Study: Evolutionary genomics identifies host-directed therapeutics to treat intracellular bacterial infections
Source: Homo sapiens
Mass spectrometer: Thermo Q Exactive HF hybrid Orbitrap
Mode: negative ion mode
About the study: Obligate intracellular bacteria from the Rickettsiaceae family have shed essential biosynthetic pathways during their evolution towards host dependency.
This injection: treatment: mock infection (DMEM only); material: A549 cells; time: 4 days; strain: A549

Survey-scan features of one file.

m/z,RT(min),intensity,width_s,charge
696.6157,8.05,1.7e6,5,-
620.5993,8.05,1.4e6,6,1
715.6110,8.05,6.4e5,5,-
924.6759,8.05,5.2e5,5,1
885.4367,8.05,4.0e5,4,-
854.6546,8.05,2.6e5,5,-
764.6039,8.05,2.1e5,6,-
792.6363,8.05,2.1e5,4,-
1062.7844,8.05,2.1e5,10,-
938.6925,8.05,1.6e6,6,1
673.6265,8.05,1.3e6,5,1
849.6648,8.05,7.6e5,6,-
894.7173,8.05,7.0e5,5,1
894.3716,8.05,5.6e5,7,-
734.5957,8.05,5.1e5,6,1
1034.7113,8.05,3.3e5,6,1
676.3933,8.05,2.2e5,15,-
874.4042,8.05,2.1e5,5,-
1499.2626,8.05,1.8e5,4,-
301.7953,8.06,6.1e5,4,-
1021.7004,8.06,2.6e5,5,-
544.4412,8.06,2.3e5,4,-
716.6345,8.06,1.9e5,7,-
697.6164,8.07,1.2e6,5,1
932.6389,8.07,4.5e5,5,1
970.6692,8.07,3.8e5,6,-
387.2756,8.07,2.8e5,53,-
876.6898,8.07,2.4e5,2,-
704.6324,8.08,8.4e5,5,1
810.5944,8.08,2.3e5,5,-
465.3257,8.08,2.0e5,34,-
722.4268,8.08,1.8e5,4,-
664.6284,8.08,1.5e6,5,1
734.6455,8.08,3.5e5,2,-
807.4254,8.08,1.8e5,4,-
640.5817,8.09,2.1e5,5,-
672.6308,8.10,2.6e5,6,-
756.6639,8.11,4.4e5,5,1
715.6428,8.11,3.0e5,4,-
301.7858,8.11,2.8e5,4,-
718.6373,8.11,1.3e6,6,1
898.6927,8.11,7.1e5,5,-
969.7300,8.11,6.6e5,5,1
985.7497,8.11,3.0e5,8,-
708.6087,8.12,8.8e5,4,-
872.6768,8.12,5.9e5,5,-
882.6231,8.12,5.7e5,6,1
890.6958,8.12,5.1e5,4,1
938.7264,8.12,3.0e5,4,1
813.6856,8.12,2.4e5,7,1
868.6072,8.12,2.3e5,6,1
833.6179,8.12,2.0e5,4,-
731.6551,8.13,9.0e5,6,-
955.7183,8.13,6.2e5,6,1
942.7194,8.13,4.6e5,7,-
808.6035,8.13,2.4e5,5,-
924.7126,8.13,2.3e5,5,1
683.5413,8.13,1.9e5,5,-
715.6216,8.15,2.9e5,3,-
559.3479,8.15,2.3e5,17,-
964.6264,8.15,1.8e5,3,1
806.5985,8.16,1.2e6,6,-
739.6225,8.16,1.0e6,6,1
710.5581,8.16,3.2e5,9,-
885.5976,8.16,2.1e5,6,-
1011.7654,8.16,1.2e6,8,1
712.6031,8.16,1.9e5,3,-
968.7003,8.18,3.4e5,7,1
886.6977,8.19,1.5e6,12,-
903.6878,8.19,1.4e6,5,1
1037.7812,8.19,1.1e6,10,1
876.6687,8.19,1.0e6,4,1
840.6934,8.19,9.0e5,6,1
862.6931,8.19,7.7e5,6,1
848.6771,8.20,5.7e5,7,1
982.7177,8.20,5.4e5,5,1
970.7120,8.20,2.9e5,6,1
1222.8427,8.20,2.6e5,5,-
918.7421,8.20,2.1e5,4,-
996.7267,8.20,1.9e5,6,1
914.7255,8.21,9.9e5,7,1
808.6244,8.21,5.1e5,5,1
838.6358,8.21,2.0e5,4,-
472.2404,8.21,1.9e5,10,-
874.6917,8.22,1.5e6,7,1
960.7450,8.22,5.3e5,5,1
871.6952,8.22,2.3e5,7,-
892.6857,8.22,2.2e5,15,1
940.7438,8.22,2.1e5,6,-
926.7258,8.22,2.0e5,7,-
917.7391,8.22,2.5e5,6,-
956.6923,8.23,2.7e5,6,1
1223.8463,8.23,2.3e5,5,1
889.7117,8.24,1.2e6,7,1
708.6085,8.24,6.8e5,5,-
736.5773,8.24,4.0e5,6,-
709.6526,8.24,3.8e5,4,-
1039.7875,8.24,2.7e5,10,-
712.6311,8.25,9.9e5,5,1
509.3525,8.25,2.2e5,19,-
685.6139,8.25,1.3e6,5,1
733.6011,8.25,8.3e5,5,1
719.5854,8.25,6.4e5,4,1
876.7008,8.25,3.5e5,4,-
832.6144,8.25,3.1e5,5,-
683.6396,8.25,2.5e5,5,-
689.5741,8.25,2.2e5,4,-
872.7237,8.26,6.3e5,5,-
668.6217,8.26,3.6e5,4,1
715.6379,8.26,2.4e5,6,1
709.5554,8.26,2.0e5,4,-
807.6017,8.27,5.7e5,6,-
690.6239,8.27,3.5e5,5,-
1063.7964,8.27,3.5e5,12,-
716.5855,8.27,3.3e5,5,1
658.5927,8.27,3.0e5,5,1
1339.8690,8.27,2.9e5,6,1
986.7607,8.27,2.5e5,6,1
759.6151,8.27,2.5e5,8,-
737.5794,8.27,2.1e5,5,-
858.7044,8.28,3.7e5,6,-
852.6103,8.28,1.9e5,6,-
1317.8873,8.29,1.6e6,6,1
840.6505,8.29,4.4e5,7,1
866.6274,8.29,4.3e5,6,1
703.6385,8.29,2.7e5,6,-
1064.7998,8.29,2.7e5,11,-
892.6430,8.29,2.0e5,5,1
869.6019,8.29,1.8e5,5,-
724.6288,8.30,1.3e6,2,-
730.6415,8.30,1.2e6,9,1
689.6218,8.30,9.9e5,5,-
806.5985,8.30,9.4e5,5,-
696.6084,8.30,7.9e5,5,-
739.6226,8.30,6.0e5,6,1
760.6098,8.30,5.7e5,6,1
646.6153,8.30,5.6e5,5,1
755.6510,8.30,5.5e5,6,-
980.7341,8.30,3.7e5,6,1
836.6560,8.31,3.3e5,9,-
820.6103,8.31,2.5e5,4,-
685.5895,8.31,1.8e5,2,-
1365.8843,8.32,1.0e6,7,1
726.6191,8.32,4.6e5,6,-
671.4473,8.32,4.4e5,5,2
966.7207,8.32,3.2e5,8,1
861.6793,8.32,2.3e5,4,-
752.6771,8.32,2.2e5,6,-
872.6403,8.32,1.9e5,34,-
699.4979,8.32,1.8e5,3,-
774.6266,8.33,2.5e5,7,1
814.6346,8.34,9.4e5,6,1
736.6483,8.34,5.3e5,4,-
744.6637,8.34,3.3e5,5,1
660.6310,8.34,2.5e5,4,-
1447.8858,8.34,1.9e5,5,-
720.6532,8.34,1.7e6,5,1
794.5992,8.34,5.4e5,7,-
1393.9143,8.34,4.9e5,11,1
860.6757,8.34,3.2e5,6,-
887.6920,8.35,6.2e5,4,-
690.6432,8.35,4.7e5,5,-
765.6378,8.35,3.8e5,6,1
780.6272,8.35,3.0e5,5,-
301.7880,8.35,2.9e5,4,-
952.7077,8.35,2.1e5,4,-
867.7064,8.35,1.8e5,5,1
864.6504,8.36,4.2e5,5,1
807.6543,8.36,3.8e5,5,-
793.6386,8.36,3.3e5,5,1
776.6414,8.36,2.1e5,6,1
796.6688,8.36,2.0e5,6,-
796.6016,8.36,2.0e5,10,1
744.5533,8.36,1.9e5,7,-
862.6773,8.36,1.8e5,5,-
677.6216,8.37,1.3e6,5,-
718.6485,8.37,9.1e5,6,1
634.6149,8.37,8.2e5,5,1
870.7058,8.37,7.6e5,6,1
672.5903,8.37,6.6e5,6,1
748.6095,8.37,4.6e5,6,1
913.7038,8.37,2.5e5,8,-
760.6221,8.37,2.4e5,5,-
958.8089,8.37,2.0e5,6,1
837.6591,8.37,1.9e5,11,-
359.1536,8.37,2.0e5,23,-
746.5513,8.37,1.8e5,5,-
671.5960,8.38,9.0e5,6,-
792.6359,8.38,6.0e5,5,-
795.6009,8.38,4.6e5,6,-
804.6416,8.38,4.6e5,6,1
740.6423,8.38,4.2e5,4,1
704.6577,8.38,2.5e5,4,1
752.6430,8.38,2.1e5,5,-
778.6206,8.39,1.7e6,6,1
806.6520,8.39,8.2e5,5,-
738.6250,8.39,3.7e5,5,-
788.6480,8.39,3.1e5,8,-
782.6524,8.39,2.7e5,6,-
756.6370,8.39,2.0e5,4,1
934.6934,8.40,2.1e5,11,-
667.6371,8.40,2.0e5,5,-
678.6440,8.40,9.4e5,5,1
301.7906,8.40,4.0e5,4,-
904.7062,8.41,1.2e6,6,1
787.6428,8.41,4.9e5,7,-
939.7198,8.41,3.6e5,7,1
684.4575,8.41,3.4e5,7,2
661.6277,8.41,3.3e5,6,-
827.6979,8.41,2.7e5,6,1
959.7024,8.42,3.9e5,8,1
1391.9000,8.42,6.7e5,9,1
1420.9369,8.42,3.6e5,9,-
877.6985,8.42,2.3e5,6,-
983.7474,8.43,6.1e5,7,1
1372.9277,8.43,6.1e5,7,-
969.7302,8.43,5.9e5,7,1
676.6262,8.43,3.0e5,6,-
679.6007,8.43,2.3e5,5,-
986.7114,8.43,2.0e5,4,-
906.7144,8.44,2.1e5,5,-
445.3542,8.44,1.8e5,37,-
1038.7369,8.45,5.2e5,6,1
1024.7220,8.45,5.1e5,7,1
878.6654,8.45,5.2e5,6,1
696.6091,8.45,4.7e5,5,-
758.4444,8.45,2.7e5,5,1
1419.9309,8.46,4.4e5,12,-
982.7532,8.46,3.1e5,16,-
832.4828,8.46,2.7e5,5,1
835.4568,8.47,3.6e5,5,1
633.3442,8.47,2.2e5,18,-
954.7587,8.47,2.2e5,6,1
1004.7709,8.48,5.5e5,5,1
726.6182,8.48,4.4e5,5,-
818.4667,8.48,3.4e5,5,1
998.7040,8.48,3.1e5,12,1
1012.7217,8.48,3.6e5,12,1
933.6879,8.48,3.4e5,12,-
968.7356,8.48,2.8e5,12,-
852.6512,8.49,1.3e6,5,1
854.7101,8.49,9.3e5,6,1
781.5709,8.49,4.8e5,14,1
980.7741,8.49,2.7e5,6,1
708.5288,8.49,2.5e5,9,1
736.6488,8.49,2.3e5,5,-
890.6881,8.50,1.4e6,7,1
900.7170,8.50,1.4e6,5,-
1331.9034,8.50,3.4e5,5,1
1015.6945,8.50,1.8e5,9,-
822.6154,8.50,9.5e5,12,1
996.7354,8.50,5.0e5,5,1
586.3280,8.50,2.5e5,14,-
369.2409,8.50,2.0e5,12,-
753.5501,8.50,1.8e5,10,-
1417.9160,8.51,5.7e5,8,1
472.2405,8.51,2.6e5,9,-
561.3043,8.51,2.5e5,10,1
598.5176,8.51,2.5e5,32,-
1030.7872,8.51,2.0e5,6,1
982.7184,8.51,2.0e5,3,-
697.4649,8.51,1.8e5,5,2
780.5682,8.54,7.7e5,13,-
695.5847,8.54,1.8e5,6,-
1357.9185,8.55,1.0e6,7,1
394.2631,8.55,8.0e5,15,1
508.3501,8.55,6.5e5,37,-
367.2442,8.55,5.4e5,14,-
709.6029,8.55,2.9e5,9,1
712.5752,8.55,2.8e5,6,1
1379.8996,8.55,2.4e5,7,1
466.3029,8.55,1.8e5,12,-
738.5920,8.57,4.1e5,6,-
711.5730,8.57,2.3e5,5,-
735.6169,8.59,7.5e5,7,1
699.6275,8.59,7.2e5,5,1
936.6667,8.59,5.0e5,5,1
1445.9472,8.59,4.0e5,7,1
675.3913,8.59,3.8e5,18,-
1013.7807,8.59,3.7e5,7,1
718.6020,8.59,3.2e5,6,1
682.6377,8.59,2.1e5,5,1
672.6088,8.59,1.9e5,4,1
668.6138,8.59,1.0e6,4,-
721.6013,8.59,5.6e5,6,1
706.6372,8.59,3.1e5,5,-
792.6195,8.59,2.9e5,4,1
1443.9288,8.59,2.6e5,6,-
992.6578,8.59,2.5e5,4,1
739.5942,8.59,2.2e5,5,-
714.6225,8.59,2.1e5,3,-
939.6440,8.59,2.0e5,6,-
922.6541,8.59,2.0e5,8,1
729.6375,8.59,1.8e5,4,-
669.6168,8.60,1.5e6,4,1
910.6543,8.60,1.0e6,6,1
834.6303,8.60,7.9e5,4,1
694.6653,8.60,5.3e5,3,-
716.6687,8.60,2.3e5,6,-
758.6795,8.61,7.1e5,4,1
896.6382,8.61,3.6e5,6,1
1041.8038,8.61,2.6e5,7,-
962.7604,8.61,2.6e5,5,1
891.6445,8.61,2.4e5,4,-
1405.9162,8.61,2.1e5,5,1
763.6610,8.61,1.9e5,5,-
874.6928,8.62,6.1e5,6,1
820.6465,8.62,2.6e5,10,-
642.5973,8.62,2.2e5,4,-
1383.9350,8.63,8.3e5,7,1
674.6456,8.63,7.5e5,5,-
761.6310,8.63,4.1e5,7,-
913.6275,8.63,4.0e5,4,1
668.6474,8.63,2.0e5,6,-
902.7188,8.63,6.4e5,13,-
913.4690,8.63,2.2e5,3,-
980.7377,8.64,2.7e5,5,1
780.6737,8.64,2.3e5,4,-
889.7400,8.64,1.8e5,3,-
878.6661,8.65,1.5e6,5,-
652.6261,8.65,1.3e6,6,1
884.7220,8.65,1.2e6,5,1
1039.7964,8.65,8.4e5,7,1
722.6594,8.65,7.4e5,6,-
966.7252,8.65,2.7e5,4,-
715.6208,8.65,2.6e5,3,-
882.7258,8.65,1.7e5,3,-
741.6380,8.65,1.5e6,5,1
762.6251,8.65,1.0e6,5,1
1319.9023,8.65,7.5e5,7,1
922.4042,8.65,5.1e5,5,1
1478.2866,8.65,4.3e5,4,1
791.6583,8.65,4.2e5,5,-
900.7047,8.65,4.0e5,6,-
777.6428,8.65,3.1e5,5,-
701.6582,8.65,3.0e5,9,1
766.6576,8.65,2.9e5,5,-
876.6931,8.65,2.8e5,5,-
808.4260,8.66,1.4e6,4,1
901.7102,8.66,1.1e6,6,-
914.7246,8.66,8.2e5,6,1
788.6452,8.66,7.5e5,8,1
798.3968,8.66,6.0e5,5,1
805.4265,8.66,3.7e5,4,-
1358.2882,8.66,3.4e5,4,1
747.6154,8.66,3.3e5,7,-
1361.2645,8.66,2.9e5,3,-
838.7142,8.66,2.7e5,5,-
879.6693,8.67,8.7e5,6,1
724.6478,8.67,8.1e5,6,1
941.7429,8.67,4.3e5,6,-
749.6435,8.67,3.0e5,5,-
1471.9630,8.67,2.7e5,9,1
716.6188,8.67,2.5e5,4,-
718.6740,8.68,1.1e6,6,1
1367.9004,8.68,1.0e6,7,1
704.6578,8.68,9.4e5,6,1
790.6551,8.68,6.6e5,5,-
776.6393,8.68,5.3e5,5,-
1334.2440,8.68,4.6e5,4,1
730.5562,8.68,3.4e5,6,1
728.5574,8.68,3.0e5,6,1
772.6547,8.68,2.3e5,6,-
942.8149,8.68,1.9e5,6,-
391.2738,8.68,1.9e5,7,-
391.3037,8.68,1.8e5,4,-
672.4569,8.69,6.0e5,6,2
926.7245,8.69,5.1e5,5,1
1065.8114,8.69,3.6e5,8,1
744.6171,8.69,2.1e5,8,-
632.6358,8.69,1.8e5,5,-
738.6655,8.69,1.1e6,2,1
914.7870,8.69,3.6e5,6,1
960.8073,8.70,4.2e5,4,1
974.8236,8.70,3.7e5,5,1
1443.9309,8.70,2.9e5,8,-
946.7934,8.70,2.3e5,3,-
401.2909,8.71,3.6e5,195,1
1010.7858,8.71,2.8e5,4,2
223.0279,8.71,2.3e5,3,-
988.8355,8.71,2.0e5,5,-
940.7391,8.71,5.2e5,8,-
1409.9520,8.71,3.2e5,7,1
1456.9125,8.72,2.8e5,6,1
383.1748,8.72,2.0e5,5,-
970.7488,8.73,1.8e5,4,-
1475.9143,8.74,4.8e5,7,1
1372.7417,8.74,2.7e5,5,-
1373.1332,8.74,2.5e5,4,-
903.7248,8.74,2.4e5,15,-
619.4624,8.74,2.2e5,24,-
988.7758,8.74,4.6e5,5,1
342.9839,8.74,4.2e5,6,2
343.2348,8.74,3.3e5,7,-
342.9972,8.74,3.1e5,6,2
1409.8813,8.74,3.0e5,6,1
1444.9358,8.74,2.7e5,10,-
343.2479,8.74,2.3e5,7,-
916.7404,8.75,6.0e5,8,1
944.7321,8.76,3.0e5,6,1
